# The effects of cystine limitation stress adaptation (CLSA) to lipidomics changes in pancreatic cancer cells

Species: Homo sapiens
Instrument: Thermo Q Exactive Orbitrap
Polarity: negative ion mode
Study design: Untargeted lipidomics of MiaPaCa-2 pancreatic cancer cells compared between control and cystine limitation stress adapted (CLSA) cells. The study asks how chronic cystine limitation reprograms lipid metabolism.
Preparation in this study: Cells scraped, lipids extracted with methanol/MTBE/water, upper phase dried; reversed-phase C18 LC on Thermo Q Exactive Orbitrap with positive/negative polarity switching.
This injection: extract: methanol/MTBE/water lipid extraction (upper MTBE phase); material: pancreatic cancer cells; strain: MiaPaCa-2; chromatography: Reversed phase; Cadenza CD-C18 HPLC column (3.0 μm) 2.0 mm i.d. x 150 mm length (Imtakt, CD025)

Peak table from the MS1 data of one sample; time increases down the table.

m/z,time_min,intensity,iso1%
216.0136,11.52,5.8e4,-
561.2192,11.52,5.5e4,-
242.1767,11.52,5.2e4,-
369.0362,11.56,6.6e4,-
287.0326,11.56,5.6e4,-
549.1640,11.56,5.2e4,-
369.1744,11.60,1.8e5,-
545.2232,11.60,6.9e4,-
159.0083,11.60,6.7e4,-
264.9916,11.60,6.1e4,-
485.0025,11.60,5.6e4,-
281.0256,11.60,5.4e4,-
269.2487,11.64,5.3e5,15
414.1724,11.64,3.4e5,-
315.2546,11.64,3.2e5,-
423.0081,11.64,7.3e4,-
429.1770,11.64,7.0e4,-
400.9099,11.64,6.2e4,-
319.0392,11.64,6.1e4,-
487.2189,11.64,5.7e4,-
433.0123,11.64,5.4e4,-
478.3309,11.70,1.7e5,-
231.0515,11.70,9.2e4,-
194.0829,11.70,6.3e4,-
404.2014,11.70,5.3e4,-
158.0831,11.74,1.1e5,-
459.2242,11.74,9.2e4,-
144.0675,11.74,8.4e4,-
401.1453,11.74,7.2e4,-
507.2450,11.77,9.6e4,-
363.1302,11.77,8.1e4,-
415.1980,11.77,8.1e4,-
443.1931,11.77,7.7e4,-
523.2395,11.77,6.4e4,-
379.1980,11.77,6.4e4,-
457.2086,11.77,6.2e4,-
665.3053,11.77,6.1e4,-
288.1173,11.77,6.0e4,-
297.2438,11.81,2.6e5,-
449.2036,11.81,2.3e5,-
